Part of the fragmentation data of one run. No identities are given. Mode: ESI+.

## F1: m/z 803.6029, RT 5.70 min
m/z 184.073   2, 203.143   2, 219.175   100, 220.178   81, 221.181   21, 730.469   4, 730.534   3, 744.465   1, 786.533   32, 800.985   2.

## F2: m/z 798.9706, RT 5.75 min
m/z 149.022   19, 184.072   100, 279.159   9, 391.284   51, 392.288   10, 439.199   25, 495.272   12, 551.329   36, 609.382   84, 780.583   10.

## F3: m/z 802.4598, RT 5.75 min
m/z 203.143   2, 219.175   100, 220.178   57, 619.470   5, 729.466   5, 743.463   5, 785.530   31, 799.982   2.

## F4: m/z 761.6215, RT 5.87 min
m/z 184.073   28, 685.562   1, 703.573   100.

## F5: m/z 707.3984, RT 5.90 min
m/z 124.999   2, 184.073   100, 185.076   40, 186.077   49, 187.080   11, 188.081   3, 689.568   3, 701.557   21, 703.571   3, 704.572   3.

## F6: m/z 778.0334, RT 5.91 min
m/z 146.981   2, 184.073   4, 542.489   45, 573.487   2, 595.466   9, 666.480   59, 719.461   9, 725.555   100, 726.559   2, 756.549   4.

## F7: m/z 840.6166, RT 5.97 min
m/z 184.073   12, 782.568   100, 840.619   20.

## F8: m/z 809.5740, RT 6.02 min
m/z 184.073   18, 185.076   4, 186.077   2, 806.567   14, 806.984   1, 809.578   100.

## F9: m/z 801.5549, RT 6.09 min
m/z 125.000   3, 184.073   62, 219.174   50, 502.327   4, 618.514   2, 711.580   2, 729.587   12, 742.510   3, 784.523   9, 801.555   100.

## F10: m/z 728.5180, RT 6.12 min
m/z 146.981   2, 184.073   48, 545.453   3, 545.508   8, 668.492   2, 669.449   3, 669.502   23, 699.572   2, 705.588   3, 717.587   100.

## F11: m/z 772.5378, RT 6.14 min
m/z 184.073   40, 185.076   5, 186.077   2, 524.315   1, 623.500   19, 706.550   2, 706.592   1, 756.552   19, 764.555   100.

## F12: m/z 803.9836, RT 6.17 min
m/z 184.073   33, 413.266   2, 621.484   6, 745.475   6, 770.568   100, 782.569   5, 783.570   6, 784.569   1.

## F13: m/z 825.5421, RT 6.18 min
m/z 478.329   37, 550.327   33, 621.481   16, 623.501   14, 745.474   18, 770.568   22, 803.594   29, 804.551   100, 806.571   14, 807.568   13.

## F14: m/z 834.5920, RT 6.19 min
m/z 184.073   15, 185.075   3, 623.501   2, 645.482   21, 733.558   1, 769.476   17, 825.538   1, 826.047   1, 828.550   40, 834.591   100.

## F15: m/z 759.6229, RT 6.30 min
m/z 86.098   4, 125.000   10, 184.073   100, 184.851   3, 184.863   6, 184.959   9, 185.075   36, 496.338   4, 497.340   5, 757.138   24.

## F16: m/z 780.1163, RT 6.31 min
m/z 125.000   5, 146.982   6, 184.073   100, 185.076   21, 575.503   10, 597.484   39, 721.476   49, 758.567   39, 759.570   98, 760.574   33.

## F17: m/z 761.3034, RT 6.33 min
m/z 125.000   3, 184.073   100, 185.076   39, 186.078   25, 187.080   3, 756.558   2, 759.138   5.

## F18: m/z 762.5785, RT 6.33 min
m/z 184.073   15, 185.076   7, 186.077   7, 187.080   1, 760.142   1, 760.572   1, 762.580   100.

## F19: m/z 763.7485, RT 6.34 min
m/z 184.073   72, 185.076   41, 186.077   49, 187.080   19, 188.081   3, 579.533   32, 580.538   2, 623.502   100, 761.571   11.

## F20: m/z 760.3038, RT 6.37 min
m/z 86.098   2, 125.000   5, 184.073   100, 185.076   41, 186.078   19, 497.341   1, 579.534   2, 758.137   9.

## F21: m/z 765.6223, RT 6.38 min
m/z 124.999   3, 184.073   77, 185.076   27, 186.078   11, 579.533   54, 580.536   76, 623.503   7, 624.504   100, 748.549   5, 760.571   78.

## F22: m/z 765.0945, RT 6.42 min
m/z 184.073   26, 185.077   10, 186.078   7, 579.533   22, 580.536   37, 623.499   6, 624.506   17, 748.546   1, 761.578   100, 762.578   9.

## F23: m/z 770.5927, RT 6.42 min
m/z 184.073   100, 579.534   29, 580.536   39, 581.541   74, 624.503   15, 758.569   14, 759.571   21, 760.576   12, 761.578   11, 765.540   27.

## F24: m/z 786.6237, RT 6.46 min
m/z 125.000   3, 184.073   100, 185.076   39, 186.078   17, 746.568   5, 784.069   9.

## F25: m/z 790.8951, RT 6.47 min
m/z 184.074   100, 185.077   5, 550.328   3, 605.549   4, 649.518   23, 650.520   4, 786.589   15, 788.041   2.

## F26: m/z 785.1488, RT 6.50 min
m/z 86.098   4, 125.000   8, 184.073   100, 184.851   2, 184.865   2, 184.961   5, 185.075   20, 496.339   1, 782.068   3, 783.072   9.

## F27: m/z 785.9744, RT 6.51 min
m/z 86.098   3, 125.000   7, 184.073   100, 184.851   2, 184.865   1, 184.960   5, 185.076   31, 186.077   2, 602.520   1, 783.073   9.

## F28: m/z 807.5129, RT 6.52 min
m/z 184.073   100, 185.076   10, 602.519   6, 623.499   5, 624.503   27, 747.490   4, 748.494   34, 784.582   9, 785.584   18, 804.983   4.

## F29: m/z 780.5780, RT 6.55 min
m/z 184.073   92, 575.497   3, 597.484   14, 625.517   3, 639.523   2, 721.474   16, 758.567   22, 759.569   19, 760.576   3, 772.581   100.

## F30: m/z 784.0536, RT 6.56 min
m/z 86.098   3, 125.000   7, 184.074   100, 184.852   3, 184.864   3, 184.961   7, 185.067   6, 185.167   4, 496.339   4, 782.072   18.

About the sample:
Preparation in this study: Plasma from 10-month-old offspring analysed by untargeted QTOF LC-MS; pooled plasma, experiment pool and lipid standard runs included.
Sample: run type: pooled QC
Data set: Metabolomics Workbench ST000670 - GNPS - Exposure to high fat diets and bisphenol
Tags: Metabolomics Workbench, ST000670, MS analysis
